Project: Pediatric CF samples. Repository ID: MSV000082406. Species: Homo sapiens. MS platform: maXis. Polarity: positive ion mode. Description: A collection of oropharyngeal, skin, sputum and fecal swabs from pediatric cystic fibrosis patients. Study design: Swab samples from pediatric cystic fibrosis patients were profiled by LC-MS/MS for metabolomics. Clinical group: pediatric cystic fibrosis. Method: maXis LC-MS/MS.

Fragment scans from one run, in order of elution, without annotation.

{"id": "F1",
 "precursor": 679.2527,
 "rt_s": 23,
 "peakList": [[337.104, 552], [338.107, 173], [365.135, 1000], [366.142, 231], [367.143, 46]]}

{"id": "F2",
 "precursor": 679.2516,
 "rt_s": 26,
 "peakList": [[337.103, 386], [338.112, 129], [365.135, 1000], [366.139, 279], [367.140, 49]]}

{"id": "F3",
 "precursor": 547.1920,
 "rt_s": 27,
 "peakList": [[233.081, 112], [257.983, 40], [337.102, 1000], [338.109, 151]]}

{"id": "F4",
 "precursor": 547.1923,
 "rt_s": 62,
 "peakList": [[167.028, 43], [169.010, 59], [215.019, 47], [233.079, 286], [234.081, 35], [306.857, 66], [330.011, 43], [333.992, 38], [337.102, 1000], [338.107, 263], [346.951, 71], [352.834, 41], [368.937, 42], [385.092, 46], [387.205, 36], [398.778, 35], [408.943, 62], [416.915, 41], [433.143, 52], [456.933, 45], [458.883, 42], [458.944, 48], [466.817, 43], [473.036, 39], [487.850, 36], [518.992, 35]]}

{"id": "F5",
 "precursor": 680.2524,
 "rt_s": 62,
 "peakList": [[233.078, 47], [243.088, 33], [259.027, 35], [321.209, 32], [337.105, 161], [338.105, 102], [365.133, 1000], [366.142, 97], [419.026, 33], [450.859, 37], [458.740, 32], [471.950, 45], [524.953, 33], [593.947, 32]]}

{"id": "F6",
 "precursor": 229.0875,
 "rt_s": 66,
 "peakList": [[105.033, 1000], [105.080, 105], [116.029, 101], [120.087, 108], [129.037, 96], [134.012, 134], [149.008, 49], [149.062, 87], [149.168, 122], [150.063, 108], [163.032, 64], [164.981, 56], [167.027, 85], [177.040, 79], [179.006, 74], [183.087, 51], [187.023, 68], [190.984, 97], [197.000, 71], [207.054, 89], [214.076, 107], [215.021, 209]]}

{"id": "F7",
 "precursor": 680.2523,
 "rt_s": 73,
 "peakList": [[83.052, 87], [288.956, 79], [337.106, 216], [338.105, 82], [339.115, 63], [365.133, 1000], [365.202, 79], [365.987, 68], [366.142, 290], [483.101, 88], [502.916, 94], [521.932, 78], [542.860, 56], [590.921, 52], [637.379, 79]]}

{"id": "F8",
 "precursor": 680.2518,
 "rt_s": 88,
 "peakList": [[139.976, 56], [142.945, 53], [233.076, 52], [318.848, 53], [337.103, 726], [338.105, 116], [365.135, 1000], [366.141, 192], [376.454, 57], [376.894, 79], [399.816, 49], [418.838, 57], [469.041, 123], [522.786, 62], [558.899, 78], [578.991, 72], [580.165, 67]]}

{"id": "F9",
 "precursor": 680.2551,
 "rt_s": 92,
 "peakList": [[183.097, 70], [234.085, 68], [261.101, 76], [292.992, 62], [337.104, 439], [340.954, 71], [342.821, 57], [357.098, 55], [365.136, 1000], [366.136, 354], [451.812, 81], [541.383, 71], [546.880, 77], [576.844, 62], [577.974, 52], [598.916, 97], [609.834, 80]]}

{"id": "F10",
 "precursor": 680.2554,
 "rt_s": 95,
 "peakList": [[183.094, 57], [233.103, 61], [303.277, 45], [333.047, 54], [337.105, 670], [338.110, 223], [338.195, 49], [339.102, 45], [365.134, 1000], [366.137, 266], [385.865, 69], [396.962, 78], [420.789, 68], [438.803, 56], [464.094, 50], [479.061, 51], [526.887, 54], [558.767, 70]]}

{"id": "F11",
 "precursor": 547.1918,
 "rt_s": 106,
 "peakList": [[115.957, 41], [125.033, 70], [163.073, 47], [219.057, 45], [233.078, 118], [239.025, 64], [261.109, 41], [304.975, 41], [315.029, 50], [316.962, 41], [321.932, 46], [330.804, 49], [337.103, 1000], [338.105, 147], [344.354, 50], [352.804, 50], [369.801, 43], [383.963, 47], [400.892, 77], [425.827, 44], [435.087, 49], [520.823, 34]]}

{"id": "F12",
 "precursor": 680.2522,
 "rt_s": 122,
 "peakList": [[183.108, 73], [237.060, 67], [319.025, 88], [332.044, 90], [337.105, 277], [338.090, 58], [339.143, 62], [365.138, 1000], [366.130, 231], [368.282, 66], [374.916, 67], [381.002, 55], [390.861, 58], [436.806, 52], [444.975, 52], [527.023, 67], [538.749, 76], [548.833, 51], [566.898, 59], [587.864, 52]]}

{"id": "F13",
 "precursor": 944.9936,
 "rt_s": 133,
 "peakList": [[233.081, 341], [337.096, 639], [338.104, 391], [365.131, 1000], [598.698, 248], [600.714, 252], [628.017, 256], [638.706, 252], [746.774, 225], [800.727, 329], [801.792, 302], [822.907, 232], [908.466, 225], [944.986, 639]]}

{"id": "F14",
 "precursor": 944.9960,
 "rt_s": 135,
 "peakList": [[183.097, 250], [233.077, 175], [365.132, 258], [625.901, 167], [635.055, 141], [797.033, 192], [840.764, 129], [945.003, 1000]]}

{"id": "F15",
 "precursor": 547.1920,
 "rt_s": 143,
 "peakList": [[109.102, 64], [142.939, 62], [164.924, 54], [166.922, 46], [233.083, 103], [249.010, 59], [277.075, 71], [285.050, 54], [337.102, 1000], [338.109, 132], [339.110, 62], [352.986, 53], [356.970, 69], [366.111, 49], [366.825, 64], [368.162, 68], [376.069, 60], [385.076, 66], [402.971, 52], [415.901, 44], [423.033, 62], [460.929, 60], [466.960, 61]]}

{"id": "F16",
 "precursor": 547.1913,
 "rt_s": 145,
 "peakList": [[155.022, 33], [175.013, 44], [199.065, 31], [225.074, 51], [233.027, 36], [233.078, 250], [236.102, 47], [256.084, 44], [285.061, 49], [288.139, 57], [300.861, 43], [307.154, 33], [321.100, 35], [332.727, 37], [337.100, 1000], [338.104, 142], [344.876, 38], [366.047, 66], [380.920, 36], [397.014, 38], [414.994, 36], [427.102, 34], [442.145, 46]]}

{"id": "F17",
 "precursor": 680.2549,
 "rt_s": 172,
 "peakList": [[337.103, 693], [338.104, 152], [365.137, 1000], [366.138, 294], [367.142, 46]]}

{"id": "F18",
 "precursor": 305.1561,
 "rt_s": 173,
 "peakList": [[89.025, 52], [95.050, 51], [97.999, 52], [105.038, 109], [115.056, 94], [121.037, 60], [134.012, 54], [137.062, 139], [155.064, 56], [159.040, 61], [161.032, 52], [165.044, 82], [178.928, 53], [179.114, 60], [203.031, 62], [203.080, 71], [211.008, 60], [221.049, 129], [225.091, 48], [230.217, 61], [233.070, 60], [234.920, 59], [241.101, 51], [246.908, 82], [247.088, 47], [259.066, 50], [271.023, 67], [305.155, 1000]]}

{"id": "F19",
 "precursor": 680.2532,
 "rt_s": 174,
 "peakList": [[337.103, 482], [338.110, 106], [339.102, 38], [353.085, 35], [365.135, 1000], [366.141, 234], [367.142, 48]]}

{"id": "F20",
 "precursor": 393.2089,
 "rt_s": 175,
 "peakList": [[84.962, 61], [98.994, 64], [131.053, 86], [139.037, 88], [167.068, 72], [181.017, 70], [181.047, 140], [185.058, 72], [190.962, 62], [209.077, 113], [215.025, 145], [221.094, 62], [223.960, 96], [230.076, 98], [234.082, 78], [239.126, 67], [241.062, 90], [250.113, 63], [251.081, 77], [265.033, 67], [269.086, 92], [271.999, 68], [283.090, 67], [313.228, 61], [322.117, 62], [356.991, 73], [391.190, 67], [393.205, 1000]]}

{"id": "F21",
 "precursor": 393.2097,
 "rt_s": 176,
 "peakList": [[123.043, 89], [136.049, 74], [139.034, 70], [165.056, 144], [181.047, 142], [185.026, 69], [185.092, 86], [187.071, 70], [191.067, 73], [204.998, 81], [215.018, 80], [217.100, 73], [220.992, 77], [221.055, 104], [223.084, 76], [223.141, 116], [232.115, 73], [233.078, 94], [240.909, 84], [241.032, 81], [267.065, 86], [292.152, 118], [295.059, 82], [301.126, 82], [309.055, 70], [317.020, 169], [362.937, 96], [393.206, 1000]]}

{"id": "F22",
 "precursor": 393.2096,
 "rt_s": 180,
 "peakList": [[105.069, 67], [125.049, 59], [147.043, 57], [167.071, 217], [181.075, 81], [183.038, 56], [185.030, 54], [186.989, 54], [190.946, 57], [195.091, 56], [201.092, 66], [207.060, 72], [211.022, 74], [215.028, 111], [219.103, 58], [222.997, 81], [229.037, 55], [269.085, 61], [275.066, 89], [278.012, 55], [282.036, 71], [287.090, 69], [318.861, 62], [320.108, 61], [329.178, 58], [347.163, 91], [390.029, 59], [393.207, 1000]]}

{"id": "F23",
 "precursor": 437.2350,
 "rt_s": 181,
 "peakList": [[130.051, 58], [137.060, 121], [154.061, 67], [165.090, 56], [175.081, 60], [177.052, 56], [185.074, 88], [185.093, 78], [204.164, 64], [216.050, 82], [219.016, 66], [226.100, 94], [231.008, 62], [237.030, 62], [239.086, 58], [241.107, 57], [244.027, 56], [249.030, 60], [251.132, 64], [278.932, 79], [287.009, 56], [289.070, 77], [312.910, 66], [321.051, 60], [326.065, 60], [357.226, 76], [361.043, 61], [437.235, 1000]]}

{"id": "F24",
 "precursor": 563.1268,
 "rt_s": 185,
 "peakList": [[77.038, 51], [159.010, 47], [179.021, 53], [182.994, 67], [185.083, 71], [237.029, 79], [243.016, 65], [251.122, 1000], [252.130, 190], [279.059, 45], [289.054, 49], [312.043, 49], [330.075, 46], [333.047, 69], [337.104, 226], [338.106, 89], [347.680, 59], [352.102, 59], [365.133, 142], [385.081, 94], [403.085, 99], [404.078, 46], [406.215, 49], [439.008, 53], [441.130, 49], [442.171, 49], [445.096, 95], [517.124, 208]]}

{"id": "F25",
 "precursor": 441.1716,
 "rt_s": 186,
 "peakList": [[113.033, 122], [137.012, 52], [149.063, 55], [183.120, 61], [185.040, 382], [201.034, 110], [204.075, 289], [205.105, 60], [208.031, 62], [218.958, 53], [219.056, 69], [223.129, 52], [233.075, 308], [234.084, 74], [237.052, 63], [239.093, 56], [241.148, 109], [253.071, 68], [259.086, 62], [285.079, 55], [308.929, 52], [357.244, 57], [359.134, 81], [374.172, 60], [379.152, 52], [389.183, 60], [438.232, 104], [441.171, 1000]]}

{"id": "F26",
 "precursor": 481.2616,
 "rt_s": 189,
 "peakList": [[105.034, 44], [119.049, 40], [137.058, 51], [151.041, 76], [153.066, 42], [153.177, 40], [155.018, 49], [181.066, 77], [197.017, 64], [202.095, 56], [219.018, 49], [233.045, 40], [233.074, 84], [244.081, 41], [251.121, 72], [261.062, 57], [266.122, 44], [275.071, 40], [295.069, 49], [303.087, 46], [310.081, 54], [313.093, 43], [337.092, 49], [337.836, 57], [356.026, 42], [385.112, 44], [420.253, 47], [481.259, 1000]]}

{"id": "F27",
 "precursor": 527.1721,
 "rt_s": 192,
 "peakList": [[168.069, 64], [179.066, 56], [183.063, 61], [195.079, 54], [214.045, 51], [215.131, 105], [225.054, 59], [267.152, 66], [269.170, 70], [281.136, 99], [283.150, 167], [315.096, 54], [317.185, 48], [321.042, 63], [321.926, 49], [341.108, 49], [362.713, 73], [363.090, 51], [365.133, 54], [367.146, 55], [371.015, 51], [378.062, 54], [387.027, 55], [404.989, 49], [465.181, 48], [524.148, 51], [525.290, 1000], [527.171, 262]]}

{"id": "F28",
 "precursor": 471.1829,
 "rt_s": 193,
 "peakList": [[127.037, 82], [167.027, 84], [181.048, 89], [185.129, 84], [209.080, 121], [216.075, 87], [219.063, 76], [221.051, 82], [223.082, 78], [223.108, 92], [225.001, 77], [225.093, 80], [227.125, 82], [231.080, 83], [234.086, 381], [256.816, 82], [258.111, 76], [261.047, 90], [261.105, 170], [277.104, 97], [283.150, 187], [291.194, 88], [359.429, 85], [359.815, 78], [381.395, 81], [397.147, 103], [398.118, 154], [471.182, 1000]]}

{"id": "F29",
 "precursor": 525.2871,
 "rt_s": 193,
 "peakList": [[173.003, 47], [197.009, 46], [209.150, 45], [211.075, 40], [214.059, 45], [215.067, 47], [226.010, 41], [227.089, 45], [265.133, 44], [268.077, 45], [269.066, 55], [279.120, 63], [281.095, 45], [281.132, 45], [283.146, 102], [284.150, 78], [287.083, 77], [309.048, 45], [309.983, 41], [325.088, 63], [331.184, 44], [337.101, 184], [354.047, 42], [366.728, 41], [383.084, 43], [471.176, 54], [487.145, 45], [525.285, 1000]]}

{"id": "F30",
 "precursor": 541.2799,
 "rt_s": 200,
 "peakList": [[113.059, 43], [167.044, 44], [179.077, 32], [181.047, 34], [197.005, 38], [225.108, 40], [252.128, 34], [267.043, 33], [267.084, 59], [281.136, 51], [283.147, 38], [287.076, 47], [297.094, 32], [319.089, 34], [332.153, 47], [337.031, 34], [370.032, 32], [385.048, 32], [433.945, 35], [464.128, 40], [481.167, 40], [481.251, 44], [497.227, 39], [498.488, 36], [509.271, 35], [523.273, 526], [524.271, 89], [541.281, 1000]]}

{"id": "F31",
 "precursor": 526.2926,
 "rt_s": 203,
 "peakList": [[113.059, 64], [133.072, 66], [137.060, 63], [149.093, 68], [151.072, 90], [155.005, 64], [159.113, 63], [179.989, 72], [181.049, 73], [210.051, 80], [222.079, 66], [230.070, 65], [239.141, 121], [248.115, 76], [265.089, 94], [267.151, 208], [269.163, 72], [281.131, 418], [283.124, 63], [283.149, 109], [300.836, 75], [337.099, 207], [345.018, 82], [420.993, 63], [421.143, 69], [425.165, 63], [452.236, 72], [526.289, 1000]]}

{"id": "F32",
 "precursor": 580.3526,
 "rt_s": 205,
 "peakList": [[87.054, 55], [175.107, 56], [181.047, 74], [207.103, 105], [209.119, 48], [236.088, 51], [238.056, 52], [243.060, 49], [263.120, 70], [265.102, 69], [265.140, 382], [267.156, 279], [268.158, 192], [299.075, 58], [317.085, 51], [335.148, 91], [337.104, 1000], [338.105, 62], [365.140, 109], [368.148, 59], [378.141, 47], [389.086, 51], [393.711, 63], [399.142, 63], [481.204, 48], [533.985, 56], [535.169, 73], [577.211, 58]]}

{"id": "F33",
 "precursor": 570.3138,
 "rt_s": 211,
 "peakList": [[143.087, 20], [181.048, 21], [181.080, 25], [219.075, 22], [233.113, 48], [235.094, 22], [249.111, 542], [250.114, 90], [310.155, 20], [337.102, 31], [570.316, 1000]]}

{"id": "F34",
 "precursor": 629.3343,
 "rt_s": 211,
 "peakList": [[156.075, 67], [177.090, 53], [181.050, 133], [215.033, 65], [226.110, 51], [247.190, 57], [251.122, 92], [274.099, 67], [299.138, 56], [308.147, 59], [326.079, 94], [337.107, 72], [338.098, 65], [339.123, 70], [353.145, 55], [355.099, 61], [361.102, 68], [372.079, 53], [377.114, 54], [396.098, 53], [435.084, 77], [455.181, 56], [464.041, 79], [506.258, 52], [569.313, 72], [585.277, 117], [612.345, 57], [629.332, 1000]]}

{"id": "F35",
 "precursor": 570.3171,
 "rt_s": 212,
 "peakList": [[175.075, 34], [187.071, 40], [189.089, 28], [219.103, 27], [233.119, 42], [249.112, 679], [250.115, 90], [251.126, 25], [257.116, 24], [365.137, 39], [523.275, 27], [525.304, 28], [570.315, 1000]]}

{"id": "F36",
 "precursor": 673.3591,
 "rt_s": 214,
 "peakList": [[149.058, 58], [163.074, 81], [173.121, 72], [181.044, 63], [234.040, 58], [263.119, 56], [329.159, 70], [355.115, 61], [362.102, 60], [372.069, 58], [388.155, 59], [402.082, 81], [408.111, 69], [452.036, 55], [456.169, 87], [457.244, 72], [459.129, 61], [495.151, 67], [499.080, 65], [511.161, 79], [512.655, 53], [539.109, 64], [541.183, 63], [581.201, 59], [613.354, 80], [655.338, 100], [671.344, 174], [673.365, 1000]]}

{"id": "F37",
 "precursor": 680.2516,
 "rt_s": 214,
 "peakList": [[181.050, 50], [249.112, 43], [337.103, 374], [338.111, 88], [365.135, 1000], [365.192, 34], [366.140, 221], [367.145, 66]]}

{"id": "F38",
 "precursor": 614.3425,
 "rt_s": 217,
 "peakList": [[129.135, 40], [163.072, 30], [163.099, 34], [181.049, 468], [193.121, 32], [199.057, 42], [211.114, 31], [211.133, 40], [219.105, 63], [227.163, 41], [236.135, 47], [249.080, 38], [249.111, 263], [250.120, 33], [251.127, 45], [297.165, 49], [300.170, 40], [306.080, 35], [325.093, 43], [365.125, 68], [367.202, 38], [414.157, 49], [417.153, 62], [436.137, 38], [444.157, 38], [459.134, 37], [535.187, 31], [614.344, 1000]]}

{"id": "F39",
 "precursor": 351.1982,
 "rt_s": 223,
 "peakList": [[89.059, 73], [95.086, 42], [97.031, 52], [103.025, 43], [114.036, 394], [115.037, 55], [144.070, 108], [148.057, 48], [151.041, 42], [151.084, 49], [160.043, 1000], [161.049, 43], [173.065, 43], [177.060, 48], [181.047, 85], [181.098, 61], [191.076, 112], [197.013, 70], [201.004, 47], [203.076, 42], [215.023, 73], [223.089, 48], [231.098, 52], [263.139, 41], [265.143, 47], [335.125, 40], [335.169, 46], [349.187, 96]]}

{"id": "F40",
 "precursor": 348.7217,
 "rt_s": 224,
 "peakList": [[105.072, 102], [114.036, 293], [127.091, 82], [139.043, 108], [149.062, 130], [160.042, 1000], [161.014, 98], [177.056, 155], [182.051, 95], [193.032, 115], [195.110, 88], [199.045, 158], [204.975, 88], [209.119, 264], [215.025, 149], [217.086, 94], [225.094, 83], [235.096, 84], [243.112, 214], [255.129, 88], [262.119, 115], [262.225, 81], [265.099, 81], [291.030, 89], [291.088, 140], [293.136, 90], [301.089, 97], [311.039, 83]]}

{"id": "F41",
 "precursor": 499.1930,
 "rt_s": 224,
 "peakList": [[105.030, 141], [116.075, 97], [125.018, 108], [139.036, 110], [171.002, 109], [181.051, 635], [182.052, 118], [205.116, 102], [233.075, 152], [253.071, 101], [265.055, 83], [268.093, 119], [281.052, 83], [288.082, 89], [293.090, 98], [314.975, 92], [315.915, 100], [325.095, 123], [337.108, 88], [338.173, 99], [345.192, 92], [359.093, 97], [371.253, 84], [376.981, 99], [403.145, 106], [410.895, 90], [427.232, 88], [499.192, 1000]]}

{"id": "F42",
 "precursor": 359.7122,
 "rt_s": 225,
 "peakList": [[105.034, 577], [107.095, 75], [119.048, 154], [128.069, 71], [133.087, 146], [135.076, 71], [149.094, 135], [150.025, 116], [158.116, 83], [161.099, 108], [163.074, 1000], [164.078, 188], [167.035, 78], [181.051, 281], [191.081, 110], [197.007, 71], [215.022, 303], [225.109, 87], [240.127, 78], [241.080, 127], [247.082, 128], [251.073, 97], [265.070, 82], [269.130, 74], [276.092, 76], [284.135, 105], [323.135, 74], [337.163, 71]]}

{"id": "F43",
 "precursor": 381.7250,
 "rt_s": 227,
 "peakList": [[89.058, 616], [93.069, 202], [133.085, 629], [149.057, 245], [177.112, 1000], [181.056, 198], [181.089, 223], [189.075, 214], [196.085, 380], [201.023, 216], [218.092, 359], [227.101, 198], [231.076, 348], [233.069, 350], [240.082, 524], [240.113, 400], [243.068, 207], [251.084, 285], [262.118, 393], [265.044, 209], [271.129, 214], [277.097, 290], [296.092, 200], [297.116, 222], [327.120, 285], [359.177, 297], [363.180, 216], [380.169, 241]]}

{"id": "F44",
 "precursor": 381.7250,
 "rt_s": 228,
 "peakList": [[89.103, 535], [98.979, 393], [109.064, 347], [133.085, 1000], [151.108, 370], [159.118, 383], [162.088, 373], [163.079, 419], [167.068, 574], [167.093, 587], [193.087, 406], [197.013, 471], [199.134, 347], [211.090, 432], [232.732, 493], [240.081, 539], [242.111, 412], [249.115, 604], [251.070, 347], [253.053, 438], [267.128, 513], [283.164, 357], [285.113, 432], [303.109, 412], [306.113, 549], [315.109, 539], [325.127, 350], [379.202, 633]]}

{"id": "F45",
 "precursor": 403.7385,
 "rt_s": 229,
 "peakList": [[89.060, 721], [102.065, 363], [133.084, 1000], [144.076, 703], [177.111, 874], [201.009, 358], [215.052, 389], [217.091, 376], [219.086, 666], [231.093, 318], [233.083, 608], [235.130, 689], [237.035, 397], [248.086, 316], [253.061, 353], [255.106, 455], [259.081, 353], [261.105, 350], [262.098, 403], [262.147, 463], [271.138, 389], [292.069, 342], [305.080, 426], [310.116, 360], [319.092, 663], [321.118, 318], [331.115, 384], [381.682, 392]]}

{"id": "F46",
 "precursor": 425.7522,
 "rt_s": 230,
 "peakList": [[87.044, 123], [133.087, 451], [142.939, 122], [165.072, 148], [167.068, 1000], [168.069, 159], [179.089, 134], [180.083, 165], [192.075, 247], [193.083, 347], [195.064, 122], [215.026, 211], [221.077, 154], [223.082, 180], [232.125, 181], [233.072, 257], [249.100, 263], [251.082, 193], [251.119, 144], [277.087, 235], [293.149, 153], [315.178, 141], [321.064, 156], [326.095, 134], [355.186, 138], [361.050, 139], [407.191, 124], [423.244, 136]]}

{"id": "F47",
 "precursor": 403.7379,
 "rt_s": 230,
 "peakList": [[89.060, 698], [105.032, 456], [133.086, 802], [153.054, 337], [167.074, 376], [177.112, 498], [181.048, 396], [215.017, 289], [217.086, 1000], [218.092, 398], [219.099, 309], [241.074, 433], [262.122, 472], [265.169, 298], [271.096, 496], [272.142, 357], [273.156, 302], [277.083, 361], [279.094, 393], [283.172, 758], [291.100, 544], [330.115, 802], [332.095, 293], [335.090, 322], [337.103, 374], [339.121, 459], [383.146, 676], [385.149, 332]]}

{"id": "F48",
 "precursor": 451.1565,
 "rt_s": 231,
 "peakList": [[81.046, 60], [97.028, 96], [116.000, 71], [133.068, 60], [153.057, 86], [160.026, 73], [160.995, 87], [181.052, 53], [183.019, 58], [189.004, 88], [206.064, 73], [215.026, 168], [217.079, 53], [223.006, 53], [229.098, 77], [233.079, 98], [239.121, 71], [241.022, 52], [247.089, 87], [251.128, 109], [257.082, 57], [265.141, 137], [271.139, 61], [277.133, 82], [304.150, 52], [319.101, 56], [425.110, 53], [451.156, 1000]]}

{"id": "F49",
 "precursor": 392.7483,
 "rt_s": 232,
 "peakList": [[87.044, 550], [121.101, 524], [133.093, 889], [161.032, 593], [165.055, 868], [167.033, 656], [173.012, 571], [175.034, 598], [207.050, 1000], [215.021, 968], [227.113, 608], [231.102, 577], [239.128, 540], [241.102, 534], [243.179, 656], [246.102, 587], [263.115, 772], [279.169, 577], [281.070, 556], [297.084, 529], [299.148, 672], [306.168, 603], [309.122, 534], [313.102, 571], [327.126, 550], [329.067, 545], [351.134, 646], [370.087, 545]]}

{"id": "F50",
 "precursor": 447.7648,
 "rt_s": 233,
 "peakList": [[98.031, 139], [116.045, 134], [133.050, 313], [133.083, 545], [133.126, 129], [153.129, 135], [166.083, 162], [175.067, 162], [193.081, 134], [212.066, 145], [221.136, 194], [224.171, 141], [233.078, 334], [236.999, 132], [247.063, 149], [247.089, 155], [256.078, 150], [261.103, 184], [265.142, 135], [276.113, 167], [287.157, 138], [294.094, 150], [313.041, 135], [335.135, 136], [417.235, 263], [439.255, 162], [445.178, 1000], [446.181, 364]]}

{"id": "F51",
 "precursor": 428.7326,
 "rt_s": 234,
 "peakList": [[135.096, 96], [151.040, 86], [155.060, 102], [163.036, 94], [177.116, 118], [179.072, 87], [183.072, 102], [190.127, 84], [205.043, 96], [221.113, 92], [221.139, 140], [225.063, 87], [225.146, 107], [232.074, 192], [233.078, 127], [236.125, 91], [241.034, 120], [249.115, 102], [268.094, 117], [272.119, 96], [304.958, 126], [306.155, 152], [325.146, 112], [333.179, 83], [344.090, 94], [426.727, 94], [427.224, 87], [428.731, 1000]]}
